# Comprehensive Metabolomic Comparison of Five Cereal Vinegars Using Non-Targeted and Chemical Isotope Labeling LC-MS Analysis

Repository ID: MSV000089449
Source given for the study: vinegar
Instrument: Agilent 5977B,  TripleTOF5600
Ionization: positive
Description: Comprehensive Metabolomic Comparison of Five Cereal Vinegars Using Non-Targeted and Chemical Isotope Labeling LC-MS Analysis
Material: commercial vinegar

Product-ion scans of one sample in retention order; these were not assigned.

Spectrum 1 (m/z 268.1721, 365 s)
m/z:65.041; intensity:1207,
m/z:69.037; intensity:498,
m/z:97.966; intensity:2372,
m/z:132.100; intensity:688,
m/z:134.056; intensity:1387,
m/z:137.080; intensity:2104,
m/z:158.058; intensity:2259,
m/z:165.021; intensity:10000,
m/z:178.061; intensity:3198,
m/z:222.104; intensity:892,
m/z:250.152; intensity:2842

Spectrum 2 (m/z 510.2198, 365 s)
m/z:71.050; intensity:907,
m/z:120.082; intensity:629,
m/z:125.058; intensity:641,
m/z:147.059; intensity:696,
m/z:153.053; intensity:2396,
m/z:154.055; intensity:891,
m/z:170.060; intensity:561,
m/z:185.080; intensity:10000,
m/z:197.074; intensity:1510,
m/z:209.132; intensity:415,
m/z:245.189; intensity:786,
m/z:266.085; intensity:3276,
m/z:266.146; intensity:1170,
m/z:277.103; intensity:1910,
m/z:331.149; intensity:783,
m/z:466.175; intensity:620,
m/z:510.219; intensity:1620

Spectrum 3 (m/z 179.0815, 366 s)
m/z:65.042; intensity:1525,
m/z:66.035; intensity:1921,
m/z:66.054; intensity:1025,
m/z:77.038; intensity:830,
m/z:77.047; intensity:553,
m/z:81.072; intensity:1135,
m/z:91.058; intensity:1203,
m/z:92.036; intensity:907,
m/z:92.049; intensity:1210,
m/z:93.051; intensity:608,
m/z:118.052; intensity:1199,
m/z:131.051; intensity:541,
m/z:133.077; intensity:6348,
m/z:135.092; intensity:732,
m/z:161.069; intensity:10000,
m/z:161.106; intensity:400,
m/z:163.119; intensity:2416

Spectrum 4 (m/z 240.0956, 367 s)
m/z:84.044; intensity:509,
m/z:136.073; intensity:810,
m/z:141.066; intensity:1045,
m/z:154.062; intensity:575,
m/z:155.072; intensity:692,
m/z:167.071; intensity:1256,
m/z:168.083; intensity:2101,
m/z:169.087; intensity:602,
m/z:179.073; intensity:496,
m/z:194.097; intensity:709,
m/z:196.082; intensity:713,
m/z:196.112; intensity:10000,
m/z:198.133; intensity:652,
m/z:206.101; intensity:598,
m/z:207.107; intensity:3865,
m/z:212.098; intensity:540,
m/z:224.105; intensity:7100,
m/z:225.110; intensity:2292

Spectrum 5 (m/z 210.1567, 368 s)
m/z:53.046; intensity:427,
m/z:55.940; intensity:1755,
m/z:56.948; intensity:443,
m/z:65.040; intensity:473,
m/z:68.054; intensity:1694,
m/z:69.033; intensity:975,
m/z:70.066; intensity:4041,
m/z:80.046; intensity:1312,
m/z:94.069; intensity:853,
m/z:98.059; intensity:6924,
m/z:108.075; intensity:915,
m/z:117.052; intensity:635,
m/z:121.087; intensity:969,
m/z:122.059; intensity:10000,
m/z:136.110; intensity:1541,
m/z:164.075; intensity:751,
m/z:164.125; intensity:751,
m/z:192.140; intensity:8740

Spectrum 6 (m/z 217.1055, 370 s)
m/z:127.056; intensity:1270,
m/z:128.060; intensity:2942,
m/z:142.076; intensity:1239,
m/z:144.077; intensity:2080,
m/z:153.061; intensity:3538,
m/z:154.066; intensity:1183,
m/z:155.070; intensity:1833,
m/z:167.066; intensity:2910,
m/z:168.075; intensity:2695,
m/z:170.089; intensity:2825,
m/z:171.060; intensity:2040,
m/z:171.095; intensity:1360,
m/z:173.077; intensity:1367,
m/z:184.072; intensity:3291,
m/z:185.078; intensity:3064,
m/z:197.073; intensity:1460,
m/z:199.092; intensity:10000,
m/z:217.102; intensity:6255

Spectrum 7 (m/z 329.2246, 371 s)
m/z:70.067; intensity:8262,
m/z:71.074; intensity:2234,
m/z:72.085; intensity:2812,
m/z:73.084; intensity:2264,
m/z:98.985; intensity:8521,
m/z:136.075; intensity:1545,
m/z:152.100; intensity:1633,
m/z:154.092; intensity:5342,
m/z:174.992; intensity:3066,
m/z:198.074; intensity:1864,
m/z:229.153; intensity:2006,
m/z:229.164; intensity:1504,
m/z:230.150; intensity:8770,
m/z:230.162; intensity:10000,
m/z:269.145; intensity:2173,
m/z:283.083; intensity:2786,
m/z:283.138; intensity:3901,
m/z:287.107; intensity:1683

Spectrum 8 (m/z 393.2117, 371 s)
m/z:86.094; intensity:2939,
m/z:120.079; intensity:10000,
m/z:147.076; intensity:1152,
m/z:149.028; intensity:3093,
m/z:176.063; intensity:1681,
m/z:188.095; intensity:1738,
m/z:199.081; intensity:2681,
m/z:219.141; intensity:1406,
m/z:219.150; intensity:2344,
m/z:233.161; intensity:2176,
m/z:235.062; intensity:1942,
m/z:276.205; intensity:1579,
m/z:280.089; intensity:3975,
m/z:280.096; intensity:3180,
m/z:280.131; intensity:1590,
m/z:296.150; intensity:1090,
m/z:305.112; intensity:1660,
m/z:375.154; intensity:3067

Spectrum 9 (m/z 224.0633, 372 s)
m/z:56.050; intensity:373,
m/z:67.938; intensity:410,
m/z:73.049; intensity:1064,
m/z:79.059; intensity:996,
m/z:116.001; intensity:402,
m/z:120.000; intensity:545,
m/z:133.009; intensity:1292,
m/z:134.013; intensity:432,
m/z:154.081; intensity:618,
m/z:161.948; intensity:713,
m/z:163.973; intensity:797,
m/z:165.987; intensity:1122,
m/z:178.087; intensity:498,
m/z:178.156; intensity:498,
m/z:190.995; intensity:2407,
m/z:191.999; intensity:6616,
m/z:206.111; intensity:715,
m/z:208.033; intensity:10000

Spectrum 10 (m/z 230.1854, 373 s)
m/z:55.056; intensity:2544,
m/z:69.035; intensity:950,
m/z:70.068; intensity:10000,
m/z:71.049; intensity:1284,
m/z:71.061; intensity:1766,
m/z:91.057; intensity:1454,
m/z:120.083; intensity:1252,
m/z:128.063; intensity:1940,
m/z:129.072; intensity:2598,
m/z:137.059; intensity:1338,
m/z:144.061; intensity:914,
m/z:158.098; intensity:1917,
m/z:182.086; intensity:1028,
m/z:184.066; intensity:1034,
m/z:184.089; intensity:1034,
m/z:212.073; intensity:555,
m/z:212.088; intensity:2773,
m/z:230.184; intensity:4336

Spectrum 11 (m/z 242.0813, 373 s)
m/z:53.043; intensity:2308,
m/z:81.036; intensity:10000,
m/z:81.071; intensity:1087,
m/z:120.001; intensity:992,
m/z:120.010; intensity:1322,
m/z:124.034; intensity:336,
m/z:128.033; intensity:1024,
m/z:136.086; intensity:352,
m/z:140.043; intensity:1428,
m/z:141.953; intensity:719

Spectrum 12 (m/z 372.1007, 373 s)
m/z:73.051; intensity:2406,
m/z:74.050; intensity:1385,
m/z:86.100; intensity:1086,
m/z:130.068; intensity:1002,
m/z:178.086; intensity:1692,
m/z:178.970; intensity:979,
m/z:179.090; intensity:979,
m/z:249.992; intensity:2390,
m/z:250.967; intensity:3076,
m/z:251.971; intensity:4321,
m/z:265.025; intensity:953,
m/z:266.998; intensity:2791,
m/z:267.999; intensity:10000,
m/z:282.039; intensity:1147,
m/z:282.055; intensity:819,
m/z:354.186; intensity:734,
m/z:355.124; intensity:735,
m/z:356.074; intensity:5410

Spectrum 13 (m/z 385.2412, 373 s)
m/z:55.059; intensity:1937,
m/z:70.070; intensity:2688,
m/z:72.081; intensity:682,
m/z:73.067; intensity:1716,
m/z:84.083; intensity:2209,
m/z:136.081; intensity:468,
m/z:140.067; intensity:1425,
m/z:147.107; intensity:3651,
m/z:166.084; intensity:1035,
m/z:169.087; intensity:2089,
m/z:211.083; intensity:583,
m/z:213.124; intensity:586,
m/z:223.073; intensity:1799,
m/z:235.024; intensity:1847,
m/z:244.127; intensity:1882,
m/z:280.117; intensity:4031,
m/z:367.125; intensity:1154,
m/z:367.183; intensity:10000

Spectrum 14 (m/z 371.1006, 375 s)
m/z:73.049; intensity:3062,
m/z:86.098; intensity:776,
m/z:115.058; intensity:840,
m/z:133.012; intensity:625,
m/z:143.047; intensity:843,
m/z:149.043; intensity:659,
m/z:161.061; intensity:4292,
m/z:176.069; intensity:719,
m/z:178.085; intensity:5933,
m/z:206.995; intensity:834,
m/z:207.033; intensity:939,
m/z:222.937; intensity:1033,
m/z:248.990; intensity:1708,
m/z:250.968; intensity:4946,
m/z:265.025; intensity:1638,
m/z:266.999; intensity:10000,
m/z:281.050; intensity:1711,
m/z:355.070; intensity:4136

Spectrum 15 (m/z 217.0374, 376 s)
m/z:55.971; intensity:978,
m/z:56.969; intensity:3616,
m/z:69.038; intensity:1448,
m/z:69.074; intensity:1086,
m/z:71.956; intensity:1848,
m/z:72.083; intensity:1110,
m/z:72.937; intensity:2605,
m/z:83.050; intensity:1588,
m/z:84.960; intensity:10000,
m/z:111.051; intensity:1836,
m/z:112.952; intensity:1389,
m/z:129.073; intensity:495,
m/z:144.044; intensity:2091,
m/z:144.080; intensity:2615,
m/z:153.026; intensity:1616,
m/z:155.069; intensity:3254,
m/z:171.068; intensity:3989,
m/z:171.084; intensity:1140

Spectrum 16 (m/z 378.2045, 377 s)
m/z:110.104; intensity:1283,
m/z:116.069; intensity:823,
m/z:127.082; intensity:3840,
m/z:132.102; intensity:1054,
m/z:136.075; intensity:624,
m/z:155.119; intensity:4460,
m/z:167.122; intensity:988,
m/z:188.076; intensity:839,
m/z:195.112; intensity:2563,
m/z:198.087; intensity:646,
m/z:219.112; intensity:10000,
m/z:247.121; intensity:4084,
m/z:262.085; intensity:1484,
m/z:314.204; intensity:677,
m/z:342.118; intensity:1414,
m/z:360.086; intensity:1160,
m/z:360.145; intensity:870,
m/z:360.189; intensity:3047

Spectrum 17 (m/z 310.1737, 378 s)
m/z:117.034; intensity:1276,
m/z:131.008; intensity:900,
m/z:135.094; intensity:1599,
m/z:145.029; intensity:2131,
m/z:146.030; intensity:1426,
m/z:160.073; intensity:1244,
m/z:176.074; intensity:1565,
m/z:177.053; intensity:1309,
m/z:178.050; intensity:1049,
m/z:178.057; intensity:2625,
m/z:195.072; intensity:1099,
m/z:195.096; intensity:1099,
m/z:197.088; intensity:8491,
m/z:218.067; intensity:2903,
m/z:246.089; intensity:1234,
m/z:264.128; intensity:2396,
m/z:292.105; intensity:1008,
m/z:310.171; intensity:10000

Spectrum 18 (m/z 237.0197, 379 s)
m/z:56.970; intensity:1030,
m/z:69.072; intensity:1135,
m/z:77.040; intensity:1647,
m/z:98.975; intensity:1357,
m/z:108.082; intensity:1597,
m/z:121.081; intensity:4131,
m/z:131.004; intensity:1172,
m/z:131.071; intensity:3516,
m/z:135.053; intensity:1586,
m/z:149.109; intensity:10000,
m/z:163.035; intensity:1743,
m/z:173.107; intensity:1346,
m/z:174.050; intensity:900,
m/z:175.125; intensity:1807,
m/z:176.123; intensity:1812,
m/z:176.136; intensity:4302,
m/z:195.033; intensity:1906,
m/z:219.136; intensity:4041

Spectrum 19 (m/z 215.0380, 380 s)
m/z:51.025; intensity:975,
m/z:53.041; intensity:778,
m/z:67.057; intensity:624,
m/z:69.073; intensity:570,
m/z:77.041; intensity:10000,
m/z:79.057; intensity:4998,
m/z:107.049; intensity:1577,
m/z:115.056; intensity:654,
m/z:135.044; intensity:3267,
m/z:169.065; intensity:595

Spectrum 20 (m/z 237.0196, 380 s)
m/z:70.066; intensity:1318,
m/z:77.041; intensity:2903,
m/z:79.053; intensity:1400,
m/z:79.060; intensity:1260,
m/z:106.002; intensity:973,
m/z:117.069; intensity:1364,
m/z:131.001; intensity:1442,
m/z:134.087; intensity:729,
m/z:137.110; intensity:1476,
m/z:147.073; intensity:764,
m/z:148.105; intensity:767,
m/z:149.029; intensity:1538,
m/z:149.105; intensity:10000,
m/z:175.118; intensity:1876,
m/z:176.132; intensity:3762,
m/z:177.040; intensity:1676,
m/z:177.087; intensity:1676,
m/z:219.140; intensity:3730

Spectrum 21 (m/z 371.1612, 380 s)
m/z:73.049; intensity:2118,
m/z:115.056; intensity:623,
m/z:133.015; intensity:519,
m/z:133.066; intensity:812,
m/z:143.048; intensity:1520,
m/z:160.081; intensity:571,
m/z:161.060; intensity:5386,
m/z:176.073; intensity:1132,
m/z:178.087; intensity:10000,
m/z:207.037; intensity:630,
m/z:222.933; intensity:872,
m/z:248.990; intensity:1338,
m/z:250.966; intensity:3403,
m/z:265.022; intensity:1010,
m/z:266.999; intensity:8359,
m/z:281.053; intensity:1361,
m/z:355.067; intensity:2097,
m/z:371.166; intensity:3120

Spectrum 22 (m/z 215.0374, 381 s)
m/z:50.019; intensity:1364,
m/z:51.025; intensity:1573,
m/z:53.044; intensity:702,
m/z:56.971; intensity:312,
m/z:74.054; intensity:948,
m/z:77.040; intensity:10000,
m/z:79.056; intensity:7607,
m/z:107.049; intensity:2065,
m/z:135.043; intensity:4951,
m/z:169.136; intensity:537

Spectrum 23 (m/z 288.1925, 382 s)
m/z:55.057; intensity:1266,
m/z:72.083; intensity:8877,
m/z:86.098; intensity:1670,
m/z:129.103; intensity:10000,
m/z:132.101; intensity:671,
m/z:157.098; intensity:1372

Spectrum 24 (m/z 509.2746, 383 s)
m/z:72.083; intensity:277,
m/z:112.114; intensity:346,
m/z:129.146; intensity:1361,
m/z:146.045; intensity:526,
m/z:213.114; intensity:795,
m/z:265.045; intensity:886,
m/z:267.059; intensity:533,
m/z:306.058; intensity:381,
m/z:307.061; intensity:3718,
m/z:324.167; intensity:588,
m/z:336.132; intensity:599,
m/z:364.108; intensity:2908,
m/z:417.122; intensity:667,
m/z:435.178; intensity:3745,
m/z:435.203; intensity:1930,
m/z:491.220; intensity:482,
m/z:492.250; intensity:1207,
m/z:509.274; intensity:10000

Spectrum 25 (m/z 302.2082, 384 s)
m/z:55.056; intensity:1213,
m/z:72.082; intensity:9907,
m/z:86.098; intensity:4043,
m/z:132.103; intensity:546,
m/z:143.117; intensity:10000,
m/z:157.135; intensity:2012,
m/z:171.111; intensity:1757,
m/z:185.126; intensity:788,
m/z:203.134; intensity:315,
m/z:231.166; intensity:495

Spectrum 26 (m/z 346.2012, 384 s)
m/z:69.070; intensity:969,
m/z:72.083; intensity:1758,
m/z:86.098; intensity:867,
m/z:98.098; intensity:1743,
m/z:141.105; intensity:992,
m/z:143.122; intensity:779,
m/z:144.102; intensity:10000,
m/z:198.099; intensity:1172,
m/z:201.123; intensity:1182,
m/z:212.115; intensity:834,
m/z:214.122; intensity:838,
m/z:215.114; intensity:878,
m/z:229.119; intensity:1261,
m/z:230.127; intensity:948,
m/z:246.140; intensity:735,
m/z:247.130; intensity:941,
m/z:247.153; intensity:1268,
m/z:328.154; intensity:1132

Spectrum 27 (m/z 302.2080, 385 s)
m/z:55.057; intensity:1252,
m/z:70.068; intensity:647,
m/z:72.083; intensity:10000,
m/z:86.098; intensity:6367,
m/z:116.069; intensity:504,
m/z:118.088; intensity:542,
m/z:132.101; intensity:802,
m/z:143.118; intensity:9438,
m/z:153.995; intensity:580,
m/z:157.132; intensity:5591,
m/z:171.113; intensity:1824,
m/z:185.128; intensity:928,
m/z:231.168; intensity:901,
m/z:284.135; intensity:341

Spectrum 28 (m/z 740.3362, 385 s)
m/z:110.071; intensity:120,
m/z:145.030; intensity:274,
m/z:156.077; intensity:579,
m/z:177.058; intensity:1884,
m/z:212.101; intensity:166,
m/z:221.135; intensity:113,
m/z:235.118; intensity:942,
m/z:253.130; intensity:1099,
m/z:309.099; intensity:2092,
m/z:323.132; intensity:546,
m/z:341.131; intensity:158,
m/z:341.148; intensity:105,
m/z:400.202; intensity:114,
m/z:441.138; intensity:678,
m/z:452.095; intensity:161,
m/z:696.314; intensity:201,
m/z:722.332; intensity:153,
m/z:740.341; intensity:10000

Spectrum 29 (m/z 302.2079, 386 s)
m/z:55.059; intensity:703,
m/z:57.060; intensity:310,
m/z:70.068; intensity:390,
m/z:72.083; intensity:7568,
m/z:86.068; intensity:706,
m/z:86.097; intensity:10000,
m/z:105.067; intensity:474,
m/z:121.063; intensity:396,
m/z:132.099; intensity:738,
m/z:143.118; intensity:5649,
m/z:157.132; intensity:8369,
m/z:171.112; intensity:1608,
m/z:185.125; intensity:1808,
m/z:231.172; intensity:2881

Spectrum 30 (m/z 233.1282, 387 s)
m/z:70.962; intensity:665,
m/z:100.930; intensity:1058,
m/z:104.051; intensity:2148,
m/z:123.032; intensity:657,
m/z:131.044; intensity:678,
m/z:132.068; intensity:756,
m/z:143.062; intensity:1102,
m/z:145.078; intensity:1427,
m/z:146.094; intensity:637,
m/z:148.042; intensity:5039,
m/z:149.039; intensity:1447,
m/z:150.055; intensity:5859,
m/z:160.075; intensity:1499,
m/z:187.118; intensity:1440,
m/z:189.065; intensity:4941,
m/z:190.073; intensity:9121,
m/z:215.115; intensity:772,
m/z:233.125; intensity:10000
